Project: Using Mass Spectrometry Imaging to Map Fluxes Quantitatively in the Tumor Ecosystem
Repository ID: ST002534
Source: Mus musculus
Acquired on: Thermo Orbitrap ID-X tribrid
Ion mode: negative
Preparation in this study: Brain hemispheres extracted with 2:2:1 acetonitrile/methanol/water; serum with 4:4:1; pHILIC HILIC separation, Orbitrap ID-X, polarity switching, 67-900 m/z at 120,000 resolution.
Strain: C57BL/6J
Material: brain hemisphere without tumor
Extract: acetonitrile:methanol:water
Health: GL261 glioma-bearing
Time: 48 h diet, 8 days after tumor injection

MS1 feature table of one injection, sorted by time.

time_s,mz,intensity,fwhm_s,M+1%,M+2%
153,130.022,2.0e3,21,-,-
153,289.075,1.5e3,22,-,-
155,99.009,1.1e4,15,-,-
155,107.035,9.9e3,13,-,-
155,75.009,9.8e3,13,-,-
155,199.025,9.7e3,15,-,-
155,111.009,7.2e3,20,-,-
155,121.029,6.2e3,11,-,-
155,87.009,6.2e3,9,-,-
155,134.042,5.8e3,16,-,-
155,78.967,5.8e3,7,-,-
155,87.045,4.5e3,21,-,-
155,159.030,4.2e3,30,-,-
155,123.902,3.4e3,28,-,-
155,141.019,2.7e3,30,-,-
155,115.040,2.7e3,16,-,-
155,251.060,2.3e3,15,-,-
155,169.098,2.1e3,26,-,-
155,74.025,2.0e3,26,-,-
155,127.076,1.9e3,15,-,-
155,134.035,1.8e3,18,-,-
155,556.166,1.5e3,15,-,-
155,145.050,1.4e3,51,-,-
155,134.037,1.4e3,24,-,-
157,133.050,1.1e4,9,17,-
157,541.170,9.8e3,5,26,-
157,101.061,5.3e3,16,-,-
157,466.123,4.8e3,15,17,-
157,117.929,4.3e3,18,-,-
157,170.997,3.8e3,22,-,-
157,116.035,3.4e3,18,-,-
157,134.054,2.6e3,13,-,-
157,117.019,2.6e3,11,-,-
157,134.060,1.8e3,13,-,-
157,93.035,1.7e3,13,-,-
157,84.009,1.6e3,19,-,-
157,350.072,1.6e3,16,-,-
157,97.041,1.5e3,34,-,-
157,525.020,1.3e3,9,-,-
159,191.020,2.6e4,26,7,-
159,175.025,1.2e4,7,9,25
159,77.970,1.1e4,39,-,-
159,147.030,4.8e3,11,-,-
159,540.178,4.3e3,14,-,-
159,332.061,3.2e3,16,-,-
159,130.087,2.9e3,17,-,-
159,74.991,2.8e3,51,-,-
159,533.166,2.8e3,13,-,-
159,148.040,2.7e3,58,-,-
159,364.066,1.5e3,13,-,-
160,288.072,1.8e4,20,-,-
160,541.174,1.3e4,13,27,-
160,155.009,7.7e3,7,-,-
160,555.170,7.7e3,14,25,-
160,526.020,5.9e3,16,36,-
160,302.066,5.3e3,16,-,-
160,161.045,5.1e3,26,-,-
160,637.162,3.7e3,13,31,-
160,99.020,2.8e3,35,-,-
160,715.140,2.6e3,15,60,-
160,134.040,2.5e3,16,-,-
160,134.056,2.2e3,13,-,-
160,235.039,2.2e3,13,-,-
160,351.067,2.1e3,18,-,-
160,370.063,1.8e3,9,-,-
160,134.038,1.7e3,11,-,-
160,117.056,1.7e3,53,-,-
160,723.126,1.6e3,7,-,-
160,304.045,1.6e3,20,-,-
160,440.107,1.6e3,16,-,-
160,179.056,1.4e3,43,-,-
162,448.041,2.0e4,20,18,-
162,326.110,1.8e4,16,14,-
162,329.085,1.6e4,13,12,-
162,404.034,1.2e4,20,14,-
162,555.165,8.5e3,11,22,-
162,161.009,6.2e3,15,-,-
162,135.042,5.5e3,9,-,-
162,326.056,4.8e3,20,-,-
162,171.139,4.3e3,33,-,-
162,477.178,4.2e3,20,-,-
162,143.107,3.7e3,9,-,-
162,540.173,3.6e3,13,-,-
162,114.936,3.3e3,53,-,-
162,121.041,3.1e3,9,-,-
162,100.053,2.9e3,11,-,-
162,129.056,2.7e3,39,-,-
162,146.046,2.7e3,16,-,-
162,715.132,2.7e3,14,59,-
162,197.043,2.3e3,16,-,-
162,622.008,1.8e3,26,-,-
162,466.104,1.8e3,15,-,-
162,366.014,1.7e3,16,-,-
162,525.023,1.7e3,16,-,-
162,388.074,1.5e3,22,-,-
162,304.063,1.5e3,15,-,-
162,156.029,1.4e3,16,-,-
164,395.132,9.2e3,15,17,-
164,78.967,7.6e3,28,-,-
164,173.494,7.2e3,24,-,-
164,187.042,7.1e3,7,-,-
164,147.030,6.2e3,13,-,-
164,131.035,5.8e3,24,-,-
164,88.040,5.0e3,20,-,-
164,447.044,4.2e3,22,-,-
164,372.970,3.8e3,24,-,-
164,87.045,3.3e3,9,-,-
164,178.051,3.0e3,31,-,-
164,80.965,2.7e3,11,-,-
164,134.058,2.3e3,11,-,-
164,159.066,2.0e3,20,-,-
164,603.998,1.9e3,20,-,-
164,622.001,1.9e3,18,-,-
164,149.047,1.7e3,55,-,-
164,147.066,1.6e3,15,-,-
166,83.025,1.5e4,36,-,-
166,128.034,1.2e4,9,-,-
166,106.981,5.8e3,7,-,-
166,126.987,5.7e3,7,-,-
166,71.014,5.0e3,11,-,-
166,129.018,4.8e3,35,-,-
166,105.044,1.8e3,15,-,-
166,241.217,1.8e3,28,-,-
169,79.957,9.8e3,11,-,-
169,145.014,4.8e3,23,-,-
169,143.035,4.5e3,24,-,-
169,392.088,2.3e3,15,-,-
169,722.346,2.2e3,22,-,-
169,129.092,1.9e3,125,-,-
171,92.022,6.7e3,15,-,-
171,101.061,4.7e3,9,-,-
171,119.035,4.1e3,15,-,-
171,81.953,2.5e3,13,-,-
171,115.040,1.9e3,8,-,-
171,100.986,1.7e3,8,-,-
173,157.123,1.1e4,13,-,-
173,106.981,9.8e3,13,-,-
173,155.002,5.7e3,37,-,-
173,139.113,3.2e3,17,-,-
173,255.227,2.3e3,49,-,-
173,125.991,1.7e3,17,-,-
173,300.953,1.7e3,17,-,-
173,243.985,1.5e3,11,-,-
173,116.934,1.4e3,28,-,-
175,298.957,1.6e4,17,-,-
175,255.229,7.3e3,24,-,-
175,376.934,5.9e3,17,18,14
175,91.039,5.7e3,8,-,-
175,87.009,5.7e3,19,-,-
175,88.040,5.0e3,36,-,-
175,317.019,4.2e3,15,-,-
175,150.017,3.2e3,17,-,-
175,117.019,2.7e3,34,-,-
175,790.543,2.5e3,17,-,-
175,306.942,2.0e3,17,-,-
175,162.982,1.9e3,17,-,-
175,163.061,1.8e3,26,-,-
175,257.925,1.7e3,27,-,-
175,144.030,1.6e3,17,-,-
175,379.977,1.5e3,13,-,-
175,299.956,1.5e3,15,-,-
177,100.053,1.4e4,17,-,-
177,90.028,6.4e3,29,-,-
177,101.061,4.9e3,33,-,-
177,821.568,1.5e3,36,47,-
179,96.977,2.3e4,13,-,-
179,171.066,1.3e4,15,-,-
179,75.008,1.0e4,6,-,-
179,111.009,9.6e3,13,5,-
179,302.001,9.0e3,19,-,-
179,143.035,7.7e3,8,-,-
179,99.926,6.7e3,8,-,-
179,121.029,5.8e3,13,-,-
179,92.022,5.7e3,40,-,-
179,117.929,3.9e3,11,-,-
179,98.025,3.7e3,8,-,-
179,414.876,3.5e3,19,45,20
179,143.108,3.5e3,52,-,-
179,708.685,3.5e3,11,-,-
179,115.040,2.4e3,33,-,-
179,275.936,2.2e3,21,-,-
179,93.009,2.1e3,19,-,-
179,174.955,2.1e3,19,-,-
179,144.030,1.9e3,15,-,-
179,299.008,1.9e3,15,-,-
179,298.914,1.4e3,11,-,-
179,277.931,1.4e3,23,-,-
179,78.974,1.4e3,164,-,-
179,767.545,1.3e3,17,-,-
181,336.899,1.1e4,23,-,-
181,235.954,9.7e3,21,-,-
181,140.986,5.3e3,28,-,-
181,93.019,4.7e3,27,-,-
181,335.902,3.4e3,12,-,-
181,194.940,3.3e3,23,-,-
181,147.030,3.2e3,15,-,-
181,173.957,2.9e3,43,-,-
181,199.170,2.7e3,19,-,-
181,138.019,2.6e3,30,-,-
181,790.538,2.5e3,36,-,-
